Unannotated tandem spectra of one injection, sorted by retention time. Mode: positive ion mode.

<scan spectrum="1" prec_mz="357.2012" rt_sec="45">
<x>70.0139 83.9964 84.0332 86.0127 86.0494 98.0162 110.0296 113.0664 127.0492 129.0646 130.0123 130.0494 136.0394 141.0666 143.0831 147.0418 147.0779 148.0455 155.0486 169.0672 171.0457 181.0691 183.1209 187.0774 189.0587 211.0820 211.1191 227.0794 229.1322 244.1078 245.1113 275.0737 293.0854 303.0483 317.0872 357.2015</x>
<h>26.07 3.89 8.02 13.09 14.71 2.98 7.37 2.70 6.17 15.72 21.98 4.29 2.63 17.91 9.08 58.01 3.06 3.32 4.14 5.29 2.85 2.08 7.45 2.39 28.10 8.07 3.45 14.67 2.64 100.00 8.58 4.54 4.48 3.27 3.32 7.31</h>
</scan>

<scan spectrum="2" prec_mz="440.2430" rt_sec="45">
<x>70.0137 83.9966 84.0327 86.0498 110.0291 112.0453 115.0459 116.0300 120.0405 127.0488 129.0651 130.0119 136.0393 147.0416 148.0445 155.0484 156.0459 169.1026 170.1055 171.0435 175.0842 189.0576 197.1017 198.1014 209.0675 226.0955 227.0797 240.1203 244.1078 245.1114 246.1124 251.0931 268.1212 286.1239 322.1712 343.1787</x>
<h>13.50 1.80 1.78 2.11 3.44 2.96 3.38 2.73 3.25 5.91 3.68 11.99 2.15 44.95 3.15 5.26 2.64 23.78 2.54 1.81 3.20 3.33 6.32 3.16 3.25 3.59 10.90 2.05 100.00 13.34 2.32 2.44 3.85 2.03 1.83 2.45</h>
</scan>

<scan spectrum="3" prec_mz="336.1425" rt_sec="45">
<x>70.0138 84.0341 86.0130 86.0488 87.0164 91.0094 102.0129 103.0112 110.0294 112.0438 113.0311 114.0138 115.0450 120.0411 121.0446 122.0309 127.0483 129.0645 130.0496 136.0398 141.0294 141.0656 143.0465 147.0770 155.0491 156.0460 158.0625 169.0675 171.0452 175.0874 189.0587 190.0614 191.0654 195.0851 233.1070 279.1172</x>
<h>5.83 4.14 32.15 2.26 1.72 1.17 1.00 3.32 7.39 1.10 1.03 2.55 1.28 59.72 5.27 1.27 6.67 5.69 1.45 2.21 1.66 1.24 1.13 1.06 3.47 2.65 1.05 1.63 2.05 1.39 100.00 5.48 1.45 1.99 1.07 2.45</h>
</scan>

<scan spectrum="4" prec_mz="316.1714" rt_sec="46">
<x>70.0137 71.0181 74.0104 83.9961 84.0335 86.0125 86.0488 104.9910 110.0296 112.0452 115.0475 116.0276 116.9474 120.0416 127.0482 129.0643 130.0496 136.0383 139.0498 143.0824 149.0251 153.0696 156.0437 167.0502 169.1026 171.0434 171.0823 175.0907 181.0686 194.9741 197.0752 203.0769 209.0668 215.1141 216.1179 243.0162</x>
<h>66.11 5.73 10.24 6.30 17.64 6.07 26.17 17.20 20.69 7.12 8.38 6.89 6.81 8.06 8.77 24.63 7.88 9.13 14.88 12.98 41.19 10.10 9.29 16.92 8.75 6.48 21.63 8.45 6.07 7.12 12.82 26.95 8.29 100.00 6.27 5.94</h>
</scan>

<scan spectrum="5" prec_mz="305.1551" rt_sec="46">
<x>70.0140 84.0333 86.0131 86.0504 110.0297 111.0337 116.0305 127.0487 129.0643 130.0678 136.0256 147.0783 152.0232 155.0487 156.0442 166.0297 175.0891 176.0887 178.1039 189.0592 195.0846 197.1368 209.0669 221.1166 223.1323 224.1512 226.0943 234.1020 235.0977 244.1082 247.0910 251.1300 253.1092 263.0791 275.0841 303.0978</x>
<h>32.45 29.17 8.74 14.15 100.00 6.71 37.84 32.42 69.24 6.04 23.14 8.50 35.96 14.27 22.89 35.21 6.54 10.16 6.28 7.03 10.41 6.60 8.84 6.23 16.78 6.38 11.90 15.83 20.20 12.66 19.98 32.30 19.17 10.55 7.81 6.29</h>
</scan>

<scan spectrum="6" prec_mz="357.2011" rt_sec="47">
<x>70.0138 83.9969 84.0329 86.0132 86.0494 98.0156 101.0271 110.0288 115.0455 127.0493 129.0648 130.0122 130.0483 131.0151 136.0371 141.0663 143.0828 147.0418 147.0782 148.0442 155.0475 169.0677 183.1199 189.0594 198.0968 211.0823 211.1195 227.0797 228.0809 244.1077 245.1104 246.1124 275.0717 293.0859 317.0865 357.2032</x>
<h>20.76 3.52 7.08 7.99 11.46 1.97 1.72 4.50 2.31 2.97 11.76 25.20 4.61 1.84 2.06 12.73 5.35 60.99 2.51 3.67 2.09 3.49 6.86 15.83 1.99 6.93 4.34 12.84 1.77 100.00 9.55 1.92 3.08 2.50 1.98 5.36</h>
</scan>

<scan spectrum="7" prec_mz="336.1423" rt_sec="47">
<x>67.9971 70.0142 83.9965 84.0336 86.0129 86.0493 87.0161 103.0107 110.0297 112.0452 113.0307 114.0131 115.0463 120.0413 121.0445 127.0483 129.0654 136.0399 140.0446 141.0680 143.0457 155.0479 156.0428 171.0452 175.0888 188.0738 189.0591 190.0624 195.0879 197.0749 226.0927 233.1095 261.1025 279.1149</x>
<h>1.75 4.34 1.25 3.45 33.67 1.99 2.06 3.25 6.24 1.74 1.29 1.69 1.23 61.82 5.58 4.26 5.14 2.18 1.17 1.13 1.77 2.12 1.64 2.64 2.64 1.81 100.00 9.10 1.29 1.17 1.04 1.54 1.34 2.00</h>
</scan>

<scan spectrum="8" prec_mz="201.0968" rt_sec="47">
<x>59.9916 69.0180 71.9037 84.0339 84.9906 86.0495 92.9992 95.0151 97.0330 98.9311 103.0115 110.0297 110.0561 111.0579 112.9934 114.0010 114.0519 116.0298 116.9459 118.9495 123.0157 128.0672 130.0261 134.0224 134.9602 138.0566 148.9282 152.9359 152.9738 153.0683 157.0473 160.9757 173.0947 175.0885 175.9920 201.0968</x>
<h>5.44 3.84 5.59 5.47 4.64 31.35 5.22 3.35 2.64 100.00 3.35 16.11 3.11 3.63 2.61 3.11 5.84 2.64 75.59 2.74 2.64 11.04 4.52 8.79 39.60 4.21 5.10 3.17 26.61 9.56 2.61 3.69 2.64 3.23 2.98 2.46</h>
</scan>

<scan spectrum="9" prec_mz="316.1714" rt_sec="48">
<x>70.0139 83.9963 84.0337 86.0128 86.0492 98.9318 104.9901 110.0298 112.0449 115.0460 116.9465 120.0410 127.0485 129.0649 130.0487 136.0377 139.0496 141.0678 143.0835 147.0795 149.0257 150.0311 153.0692 155.0481 167.0513 169.1021 171.0816 175.0889 185.0636 194.9742 197.0756 199.0818 203.0768 209.0663 215.1144 216.1188</x>
<h>62.55 9.30 32.06 14.56 25.02 8.56 18.68 33.81 18.70 10.77 7.65 15.00 18.37 42.07 7.75 10.47 15.08 7.93 9.40 7.21 56.84 7.21 13.43 7.42 8.23 12.51 21.75 13.56 7.05 13.98 23.58 14.87 41.60 9.58 100.00 14.51</h>
</scan>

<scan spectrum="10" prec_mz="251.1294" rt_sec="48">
<x>70.0142 80.9961 82.0046 83.0127 84.0334 86.0497 92.9988 95.0156 110.0297 111.0324 120.0405 121.0009 122.0322 123.0167 125.0314 129.0657 137.0102 138.0304 153.0710 156.0413 166.0295 167.0327 167.0860 170.0737 175.0880 178.1042 179.1073 190.1039 191.0629 195.0866 205.1177 206.1041 223.1313 224.1385 234.1011 251.1295</x>
<h>3.26 3.67 6.88 6.89 3.63 7.29 7.03 3.56 100.00 4.37 3.09 2.84 2.20 2.76 1.94 2.56 8.45 3.68 1.45 1.36 10.55 1.22 2.13 1.88 1.91 33.47 3.03 2.56 1.41 8.92 2.64 2.79 9.27 1.60 5.93 24.83</h>
</scan>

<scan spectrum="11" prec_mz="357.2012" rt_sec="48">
<x>70.0138 83.9970 84.0331 86.0133 86.0492 98.0153 101.0271 110.0294 113.0667 115.0470 127.0500 129.0650 130.0124 130.0491 131.0154 136.0366 141.0663 143.0462 143.0821 147.0418 147.0774 148.0443 155.0495 156.0459 169.0680 171.0470 183.1196 189.0583 211.0827 211.1185 226.0948 227.0801 244.1078 245.1107 293.0854 357.2016</x>
<h>24.56 4.04 6.99 4.48 8.95 2.47 1.84 4.81 2.19 3.07 2.59 7.98 25.00 4.92 1.50 2.15 17.99 1.73 2.07 65.77 3.06 2.61 1.60 1.81 4.34 1.96 5.69 8.06 9.56 4.66 2.14 13.59 100.00 10.88 1.87 5.88</h>
</scan>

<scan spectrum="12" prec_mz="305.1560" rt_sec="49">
<x>70.0137 84.0329 86.0495 110.0296 111.0330 116.0301 127.0481 129.0645 130.0686 136.0279 138.0319 147.0787 152.0233 155.0478 156.0439 166.0299 175.0876 176.0887 178.1049 195.0845 198.0974 209.0676 221.1154 223.1312 224.1502 226.0945 227.0880 233.1156 234.1015 235.0968 239.1275 244.1098 251.1300 252.1326 253.1090 260.1761</x>
<h>15.39 32.62 15.83 100.00 5.29 40.01 11.97 71.19 5.77 8.92 5.43 5.40 19.93 9.14 19.87 33.23 5.94 13.53 9.75 16.31 7.84 9.36 7.75 22.51 6.57 10.27 8.39 5.29 18.79 26.29 10.03 13.32 32.10 5.83 13.00 5.67</h>
</scan>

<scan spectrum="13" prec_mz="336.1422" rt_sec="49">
<x>67.9978 70.0141 83.9972 84.0330 86.0128 86.0497 87.0141 93.0246 103.0110 104.0156 110.0296 112.0469 114.0152 120.0410 121.0446 127.0476 129.0641 136.0345 143.0453 155.0496 156.0446 157.0716 171.0457 175.0899 188.0753 189.0588 190.0621 191.0623 197.0766 211.0845 233.1069 258.1364 261.1031</x>
<h>1.21 3.07 1.36 3.68 33.28 2.70 1.68 1.16 3.77 1.17 4.31 1.66 1.08 58.64 4.83 2.63 5.08 1.55 1.95 1.47 1.33 1.31 2.96 1.53 1.49 100.00 8.69 1.04 1.09 1.23 1.76 1.21 1.25</h>
</scan>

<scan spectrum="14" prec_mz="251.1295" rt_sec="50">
<x>70.0135 80.9965 82.0045 83.0126 84.0333 86.0492 92.9989 95.0156 110.0296 111.0321 116.0300 120.0438 120.9989 122.0294 123.0155 125.0320 129.0645 130.0596 137.0089 138.0294 156.0428 158.0581 166.0305 167.0877 170.0753 175.0881 178.1043 179.1064 190.1067 195.0845 205.1204 206.1025 223.1320 233.1178 234.1013 251.1299</x>
<h>7.15 4.45 7.79 5.46 2.84 7.31 4.95 6.39 100.00 4.74 1.66 1.88 1.69 1.69 2.16 1.75 3.15 1.78 7.59 2.68 1.82 1.97 7.73 2.65 2.11 3.95 29.69 3.08 2.77 6.48 2.31 2.83 7.21 2.42 5.14 24.89</h>
</scan>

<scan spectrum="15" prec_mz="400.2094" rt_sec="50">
<x>70.0136 72.0314 84.0329 86.0492 110.0300 120.0402 127.0486 128.0508 129.0639 133.0225 141.0668 143.0466 147.0408 153.0689 155.0481 156.0487 157.0674 167.0543 169.0664 169.1031 171.0455 173.0596 183.1202 197.0749 197.1013 198.0975 203.0516 226.0947 244.1079 245.1077 254.1288 272.1427 283.1185 297.1748 301.1341 343.1862</x>
<h>26.46 3.89 8.29 10.21 16.85 4.24 79.20 6.34 15.50 4.84 20.68 8.28 7.43 3.81 100.00 16.17 6.02 4.38 21.34 14.14 9.19 3.86 4.61 3.75 4.11 7.85 5.09 21.02 24.87 4.34 9.62 4.27 4.20 4.45 20.42 3.78</h>
</scan>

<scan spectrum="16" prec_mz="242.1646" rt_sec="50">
<x>69.0184 70.0136 83.9972 84.0329 84.9919 85.0370 86.0491 95.0042 96.0362 98.0041 98.9322 110.0300 112.0347 112.9939 113.0664 114.0005 114.0508 114.0694 116.9470 124.0364 129.0646 134.9600 141.0307 141.0667 142.0694 152.1100 153.1120 169.0663 170.0739 171.0754 180.1089 197.1380 198.1412 225.1364 226.1400 242.1652</x>
<h>2.77 3.70 2.16 48.29 16.17 2.18 22.39 3.16 6.46 1.75 2.76 4.88 26.39 25.54 74.85 8.45 3.92 4.32 3.58 3.14 4.54 2.31 1.98 100.00 6.88 42.29 4.89 10.25 15.03 2.50 9.36 48.44 5.18 90.28 9.88 8.28</h>
</scan>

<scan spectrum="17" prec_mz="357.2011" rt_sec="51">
<x>70.0137 83.9962 84.0335 86.0131 86.0494 98.0159 101.0279 110.0294 112.9934 113.0667 115.0455 120.0415 127.0493 129.0641 130.0121 130.0487 141.0663 143.0810 147.0417 147.0777 148.0442 155.0480 169.0661 171.0468 183.1205 189.0591 198.0974 211.0830 211.1199 212.0850 226.0952 227.0793 244.1073 245.1105 293.0830 357.2018</x>
<h>22.19 2.53 6.57 3.30 10.22 2.09 2.14 5.30 2.38 2.81 2.86 1.84 2.47 8.87 24.07 5.69 15.32 1.80 62.35 3.85 3.70 1.80 8.59 1.68 6.83 6.49 2.07 10.13 3.11 1.65 1.72 13.39 100.00 10.07 1.78 7.22</h>
</scan>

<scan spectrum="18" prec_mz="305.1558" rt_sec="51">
<x>70.0135 84.0329 86.0493 110.0297 111.0327 116.0301 120.0406 127.0490 129.0647 130.0680 136.0378 146.0255 152.0237 156.0439 164.0495 166.0295 175.0899 176.0874 178.1040 188.0423 195.0859 197.1388 198.0972 209.0684 211.0835 221.1170 223.1315 226.0956 233.1165 234.1016 235.0974 239.1253 244.1094 251.1301 252.1317 253.1099</x>
<h>12.21 37.04 13.62 100.00 4.75 36.11 6.24 9.00 63.28 4.66 5.40 4.89 7.28 19.29 6.12 32.28 4.85 14.32 8.94 23.45 7.32 4.36 5.13 7.24 7.48 6.35 17.10 7.52 6.13 16.41 21.04 5.58 7.32 33.62 5.41 12.31</h>
</scan>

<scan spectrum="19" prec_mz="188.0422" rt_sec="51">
<x>91.0083 103.0108 115.0135 116.0196 117.0181 118.0249 119.0282 127.0156 128.0144 132.0071 132.0444 141.0222 142.0295 143.0374 144.0450 145.0481 146.0251 147.0291 155.0267 170.0290 171.0321 188.0418</x>
<h>18.03 3.05 40.80 7.33 18.59 100.00 6.37 2.30 1.60 1.54 1.77 2.12 25.44 83.79 32.23 3.19 37.13 2.71 6.09 13.10 1.50 2.22</h>
</scan>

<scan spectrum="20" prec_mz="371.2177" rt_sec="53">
<x>70.0141 83.9965 84.0332 85.0367 86.0136 86.0493 87.0515 110.0289 127.0483 129.0279 129.0640 130.0486 131.0517 141.0297 141.0675 143.0461 147.0785 148.0818 155.0481 156.0438 157.0638 169.1027 171.0458 183.1191 188.0432 197.1017 198.1052 213.0985 215.1158 225.1000 260.1050 260.1772 263.0728 270.1612 305.0859 371.2176</x>
<h>2.79 16.22 36.40 1.91 2.46 32.98 2.72 6.14 8.70 33.45 31.08 73.54 5.55 2.87 3.51 1.65 55.57 3.72 8.52 2.01 1.39 5.23 2.73 1.55 1.37 100.00 11.37 2.75 1.56 2.72 4.36 6.96 1.42 3.53 2.18 61.62</h>
</scan>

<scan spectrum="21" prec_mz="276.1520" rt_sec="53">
<x>70.0135 84.0334 86.0143 91.0083 98.9315 103.0109 107.0075 110.0290 112.0350 112.9936 116.0304 116.9456 120.0413 121.0437 129.0642 130.0276 134.9601 136.0393 143.0474 146.0246 147.0574 156.0435 157.0441 168.0582 175.0562 176.0605 186.0992 187.1028 203.0548 204.0625 214.0979 231.1265 232.1301 259.1239 260.1266 276.1531</x>
<h>5.08 29.49 6.51 79.64 12.08 7.24 4.91 10.02 18.62 21.04 5.06 6.31 100.00 10.31 9.60 20.69 5.56 16.47 7.26 6.21 16.10 5.96 6.99 12.48 87.89 9.61 48.32 6.19 13.73 9.06 8.42 43.21 6.35 89.01 11.67 15.16</h>
</scan>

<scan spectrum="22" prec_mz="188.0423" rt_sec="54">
<x>91.0084 92.0120 103.0108 115.0136 116.0191 117.0183 118.0252 119.0280 127.0156 128.0121 140.0139 141.0217 142.0297 143.0374 144.0446 145.0298 145.0495 146.0253 147.0287 155.0276 170.0290 188.0442</x>
<h>20.59 1.61 1.80 37.92 8.21 18.88 100.00 8.26 1.59 1.60 1.55 1.90 28.39 75.39 28.05 1.00 2.40 30.25 3.10 3.92 10.58 1.04</h>
</scan>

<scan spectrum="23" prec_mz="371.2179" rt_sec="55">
<x>70.0137 83.9966 84.0332 86.0131 86.0493 87.0531 98.9311 110.0297 116.9451 127.0484 129.0276 129.0643 130.0485 131.0526 141.0291 143.0460 147.0784 148.0804 155.0482 156.0475 157.0667 169.1017 171.0456 197.1019 198.1040 213.0976 260.1048 260.1756 263.0730 270.1607 287.0715 305.0869 331.1049 347.1015 354.1883 371.2177</x>
<h>5.55 18.97 35.72 7.01 39.72 3.59 4.09 7.98 2.37 10.61 33.79 37.96 70.17 4.10 2.59 3.70 52.73 4.54 11.71 2.46 2.47 8.73 6.32 100.00 10.07 3.25 9.14 5.36 2.27 5.47 2.46 3.74 2.60 3.42 2.36 59.18</h>
</scan>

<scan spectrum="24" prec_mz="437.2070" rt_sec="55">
<x>70.0136 83.0133 86.0491 95.0158 110.0298 111.0318 112.0462 120.0408 127.0492 129.0654 136.0398 141.0292 143.0824 155.0489 156.0438 157.0461 158.0545 166.0302 169.0295 175.0877 188.0425 189.0492 211.0842 244.1082 247.1340 254.1302 269.1423 290.1285 391.1992 419.1950 420.1974 437.2072</x>
<h>1.95 1.00 11.18 1.36 50.83 3.91 1.68 2.00 1.51 1.97 1.00 1.92 1.47 1.64 100.00 6.71 1.24 1.29 2.55 1.72 3.34 1.38 1.03 1.22 1.83 1.68 3.43 1.12 2.92 2.42 1.12 33.25</h>
</scan>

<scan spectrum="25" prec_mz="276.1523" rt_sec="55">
<x>70.0140 84.0334 86.0127 86.0490 91.0085 98.9308 103.0106 107.0066 110.0294 112.0353 112.9932 116.0310 116.9457 119.0335 120.0409 121.0449 129.0649 130.0276 134.9601 136.0394 143.0479 146.0264 147.0567 150.9339 152.9733 156.0445 168.0578 175.0568 176.0593 186.1002 203.0552 214.1000 231.1256 259.1246 260.1273 276.1543</x>
<h>14.23 26.88 9.41 6.14 67.48 14.00 8.23 10.94 21.28 16.81 16.35 7.50 8.06 8.10 100.00 7.63 9.33 15.64 9.33 34.81 8.96 7.40 11.31 7.09 6.02 9.55 7.37 75.98 8.44 33.64 10.84 7.59 31.15 77.25 14.42 14.82</h>
</scan>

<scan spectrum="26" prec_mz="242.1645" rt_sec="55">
<x>70.0128 84.0327 84.9918 86.0495 96.0357 98.9313 110.0301 112.0344 112.9934 113.0376 113.0671 114.0015 116.9450 120.9409 124.0362 125.0321 129.0646 134.9602 137.0334 141.0669 142.0708 152.1101 152.9731 153.1122 155.0842 156.0444 169.0661 170.0757 171.0624 180.1106 197.1378 198.1410 200.9904 225.1367 226.1373 242.1649</x>
<h>8.39 42.07 15.39 22.19 6.86 15.37 18.14 34.20 15.15 3.74 44.21 9.04 11.74 3.94 4.63 3.10 8.25 13.06 3.06 100.00 4.82 42.63 7.43 3.27 2.98 6.20 4.41 8.17 8.94 11.47 37.55 5.82 5.37 84.38 6.90 10.49</h>
</scan>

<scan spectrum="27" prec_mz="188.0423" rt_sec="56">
<x>91.0084 92.0117 103.0107 115.0139 116.0183 117.0183 118.0252 119.0286 127.0157 128.0129 132.0437 140.0130 141.0217 142.0294 143.0376 144.0119 144.0453 145.0313 145.0475 146.0252 147.0298 155.0280 170.0300 188.0437</x>
<h>22.41 2.06 1.88 40.77 9.59 19.48 100.00 9.11 1.43 2.34 1.11 2.43 2.18 28.37 94.09 1.03 28.37 1.37 3.17 33.72 3.59 4.12 9.54 1.95</h>
</scan>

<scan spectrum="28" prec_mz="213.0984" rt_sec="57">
<x>67.9976 69.0055 72.0300 84.0332 86.0130 90.9004 96.0003 100.0315 110.0299 110.0553 112.0711 114.0144 114.0503 122.0574 123.0606 126.0038 132.9208 139.0872 140.0710 141.0675 149.0732 150.9349 151.0159 152.0701 153.0319 157.9985 167.0870 168.0697 168.0883 168.9477 169.0310 170.0371 171.0444 185.1002 186.1036 213.0984</x>
<h>17.61 4.72 25.44 3.77 56.30 3.71 6.21 17.70 3.89 6.02 6.50 44.04 3.85 49.46 4.58 4.53 15.47 41.65 11.18 4.00 10.27 23.69 3.87 3.60 3.58 9.20 22.18 4.53 4.62 5.34 7.91 100.00 6.59 47.19 4.41 70.51</h>
</scan>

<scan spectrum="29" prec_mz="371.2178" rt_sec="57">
<x>70.0141 83.9964 84.0334 86.0127 86.0491 98.9312 110.0301 116.9449 127.0478 129.0282 129.0649 130.0485 131.0528 134.9599 143.0461 147.0783 148.0832 152.9740 155.0479 156.0458 169.1023 171.0461 175.0900 197.1015 198.1031 213.1001 260.1031 260.1764 269.0620 270.1620 287.0753 305.0868 329.0888 346.0645 347.0989 371.2194</x>
<h>11.63 15.67 38.06 15.76 41.72 18.10 13.32 14.16 29.03 37.62 56.45 78.86 6.27 11.45 8.91 49.98 6.40 7.46 18.53 7.37 7.34 11.18 5.37 100.00 14.89 7.40 26.39 7.27 8.65 5.83 26.98 22.41 23.43 6.55 21.40 72.41</h>
</scan>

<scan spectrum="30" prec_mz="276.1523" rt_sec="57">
<x>70.0143 72.0301 84.0335 86.0131 91.0087 92.0130 98.9312 103.0117 107.0067 110.0300 112.0354 112.9929 116.9440 119.0100 120.0409 125.0317 127.0499 129.0643 130.0272 134.9569 136.0391 143.0473 147.0576 150.9343 156.0435 168.0567 171.0454 175.0566 175.0897 186.0998 203.0548 214.0987 231.1256 259.1241 260.1291 276.1523</x>
<h>17.22 7.07 38.57 14.49 53.96 7.21 22.81 7.69 25.05 29.69 16.00 16.08 10.71 9.24 100.00 6.24 7.67 21.07 15.88 9.28 53.32 10.81 13.11 11.77 17.43 6.66 6.46 71.14 8.25 29.39 11.43 12.04 31.40 68.31 12.10 12.02</h>
</scan>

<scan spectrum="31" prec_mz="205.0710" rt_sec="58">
<x>91.0084 103.0110 105.0277 115.0134 116.0182 117.0180 118.0250 119.0292 128.0121 130.0274 131.0332 132.0435 133.0476 140.0149 142.0298 143.0376 144.0101 144.0452 145.0480 146.0254 147.0292 155.0269 159.0596 160.0446 170.0296 171.0325 188.0427 189.0455</x>
<h>9.02 1.93 1.22 21.14 3.09 14.90 100.00 7.75 1.40 21.15 2.19 30.08 3.13 1.11 23.67 50.10 1.21 44.43 3.43 87.45 6.11 2.40 15.22 3.67 17.96 2.29 14.42 1.31</h>
</scan>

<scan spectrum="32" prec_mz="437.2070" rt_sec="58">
<x>70.0137 83.9965 84.0326 86.0493 92.9978 95.0151 110.0297 111.0325 120.0415 127.0479 129.0648 136.0400 141.0303 143.0824 155.0488 156.0436 157.0470 166.0286 169.0301 175.0874 189.0549 211.0820 213.0983 247.1326 251.1299 254.1296 269.1414 273.0980 290.1294 322.1736 326.1675 351.0745 391.1993 419.1954 420.1989 437.2074</x>
<h>3.08 1.69 1.73 11.98 1.54 1.68 52.98 3.31 2.82 2.25 2.28 1.22 1.73 1.85 1.90 100.00 6.27 1.70 1.95 1.73 1.48 2.43 1.97 2.43 1.41 1.96 3.35 1.37 2.19 1.83 1.28 1.18 4.08 3.08 1.15 31.54</h>
</scan>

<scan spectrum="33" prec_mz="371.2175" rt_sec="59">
<x>70.0132 83.9971 84.0334 86.0140 86.0486 98.9309 110.0295 116.9457 120.0404 127.0476 129.0280 129.0640 130.0489 134.9589 141.0661 143.0444 147.0783 152.9737 155.0482 156.0428 169.0977 171.0459 175.0903 197.1016 198.1024 213.0996 226.0961 260.1043 269.0613 270.1657 287.0740 305.0853 329.0889 331.1046 347.1006 371.2173</x>
<h>7.95 16.87 48.41 17.83 44.63 19.65 25.68 11.63 5.55 19.62 28.61 59.28 69.63 16.13 7.78 8.40 52.05 10.57 22.66 9.97 5.45 18.04 6.82 100.00 11.30 6.56 5.29 29.74 11.29 6.67 40.94 33.98 40.01 6.15 27.86 52.44</h>
</scan>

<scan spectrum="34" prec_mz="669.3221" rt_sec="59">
<x>70.0136 127.0480 129.0655 155.0482 156.0470 159.0431 171.0484 189.0600 211.0852 226.0963 244.1075 256.1095 268.1100 286.1236 301.1324 311.1547 317.1315 325.1364 339.1562 369.1632 408.1800 414.1899 415.1924 426.1888 436.2116 454.2219 454.2552 457.1048 511.2472 512.2507 513.2511 568.2689 594.2889 651.3180 652.3126 669.3224</x>
<h>7.14 11.58 3.71 13.24 4.31 4.97 5.74 6.06 3.44 4.55 20.90 14.10 17.64 15.22 5.02 3.88 6.08 5.25 4.55 5.23 4.39 33.76 9.01 12.74 4.21 4.89 4.24 4.32 100.00 29.71 3.56 7.86 5.34 6.17 4.05 55.47</h>
</scan>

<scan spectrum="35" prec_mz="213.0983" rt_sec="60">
<x>67.9974 70.9080 72.0303 84.0330 84.9922 86.0134 86.0488 90.9020 95.9999 100.0317 110.0549 112.0728 114.0139 114.0495 122.0568 123.0621 125.0325 126.0039 132.9207 139.0871 140.0713 140.0880 149.0738 150.9358 152.0249 157.9996 167.0867 168.0707 168.9485 169.1029 170.0377 171.0408 185.0996 186.1003 211.0813 213.0987</x>
<h>24.16 3.82 32.76 3.91 6.50 63.57 5.56 3.67 4.33 15.87 6.93 4.57 49.58 3.60 47.51 3.61 6.40 5.61 15.47 49.73 4.42 3.57 9.76 29.64 5.24 6.62 24.46 4.28 5.94 4.51 100.00 7.81 37.18 4.43 3.91 54.59</h>
</scan>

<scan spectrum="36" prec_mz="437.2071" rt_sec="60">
<x>70.0137 83.9958 84.0330 86.0497 102.0123 110.0297 111.0329 112.0456 120.0405 127.0474 129.0645 136.0380 141.0296 141.0676 147.0432 155.0474 156.0437 157.0471 166.0301 169.0298 171.0478 175.0882 211.0838 213.1000 244.1071 247.1352 254.1329 269.1426 290.1304 322.1722 326.1682 327.1514 351.0740 391.1992 419.1974 437.2076</x>
<h>4.76 2.92 2.12 12.66 2.23 55.37 4.18 2.78 2.79 3.20 4.35 2.26 2.58 2.29 1.64 3.05 100.00 8.19 2.40 3.96 2.54 2.61 2.94 2.88 2.03 1.55 2.43 3.84 4.03 3.12 2.12 1.97 5.02 3.67 2.68 33.28</h>
</scan>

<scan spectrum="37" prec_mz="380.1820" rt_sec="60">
<x>70.0141 83.0133 83.9966 84.0331 86.0496 95.0152 110.0297 111.0314 112.0450 120.0414 129.0289 129.0645 136.0403 141.0308 141.0647 156.0441 157.0470 158.0523 166.0290 171.0461 171.0819 173.0604 175.0859 197.1020 198.1041 213.0982 235.1322 251.1284 256.1418 269.1414 279.1186 334.1696 344.1604 353.2072 362.1732 380.1838</x>
<h>4.48 1.93 4.95 1.93 13.88 2.69 82.28 6.11 1.66 2.28 3.64 4.42 2.18 2.82 2.20 100.00 6.20 1.47 1.71 1.76 1.44 1.39 1.18 17.25 1.82 1.66 1.16 1.50 2.09 3.88 2.44 1.28 1.45 2.18 1.36 16.17</h>
</scan>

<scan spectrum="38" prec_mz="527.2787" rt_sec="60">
<x>70.0138 110.0297 115.0463 118.0468 126.0170 127.0486 129.0643 155.0484 156.0504 167.0871 171.0458 195.0855 198.0975 212.0783 217.0946 226.0954 227.0956 252.1150 256.1079 274.1216 309.1402 313.1364 315.1498 316.1409 317.1304 323.1563 333.1622 371.1823 412.2084 413.1956 428.2064 430.2222 431.2261 468.2378 525.2635 527.2796</x>
<h>23.74 7.75 10.14 7.94 11.88 59.03 10.47 59.77 6.83 6.63 8.63 13.42 18.77 7.21 25.78 55.81 9.36 13.90 6.13 6.84 16.35 13.42 13.49 6.30 6.63 11.95 9.43 19.43 6.30 8.28 11.56 47.51 13.62 16.59 17.80 100.00</h>
</scan>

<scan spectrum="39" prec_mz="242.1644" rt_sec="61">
<x>70.0140 84.0332 84.9934 86.0489 94.0208 95.0122 96.0361 98.9311 103.0113 110.0302 112.0348 112.9935 113.0665 113.9999 114.0511 116.0300 116.9459 120.0398 129.0644 134.9584 141.0668 142.0726 144.0473 152.1094 152.9717 153.1156 169.0654 170.0739 180.1125 182.9765 185.9638 197.1383 200.9896 225.1359 226.1374 242.1649</x>
<h>12.24 47.46 17.96 14.01 4.36 4.00 9.62 17.74 5.93 26.00 21.92 21.98 58.40 6.15 5.53 5.56 14.48 5.10 10.02 12.11 100.00 4.89 9.19 46.04 4.39 6.58 8.89 17.83 7.87 5.10 9.75 53.12 9.22 97.02 8.89 9.07</h>
</scan>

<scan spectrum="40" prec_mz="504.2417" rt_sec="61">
<x>70.0138 86.0123 110.0294 127.0488 129.0649 130.0123 136.0390 143.0462 147.0421 155.0486 156.0462 171.0473 182.0521 187.0795 188.0428 188.0772 198.0602 198.0969 211.0811 212.0803 216.0743 226.0945 227.0796 228.0832 228.1118 233.1061 234.1104 244.1077 245.1108 261.1041 277.0998 297.1420 407.1840 501.2643 502.2526 504.2410</x>
<h>11.04 2.35 3.58 9.24 5.36 8.61 11.46 5.08 37.57 4.91 2.17 4.76 2.03 11.07 2.29 5.33 8.26 1.86 3.78 2.38 4.31 2.85 9.34 1.98 1.86 21.52 3.84 100.00 13.68 5.84 3.11 1.80 5.15 2.00 2.54 2.08</h>
</scan>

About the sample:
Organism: Pseudomonas fluorescens
Instrument: impact HD
Preparation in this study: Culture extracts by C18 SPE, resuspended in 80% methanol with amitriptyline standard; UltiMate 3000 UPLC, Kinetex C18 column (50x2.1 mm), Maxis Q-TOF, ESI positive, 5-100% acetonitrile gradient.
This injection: medium: DSMZ medium 1; strain: DSM 106121; setting: growth temperature 30 C; extract: methanol
Study: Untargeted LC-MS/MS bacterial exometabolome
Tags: Natural products
Repository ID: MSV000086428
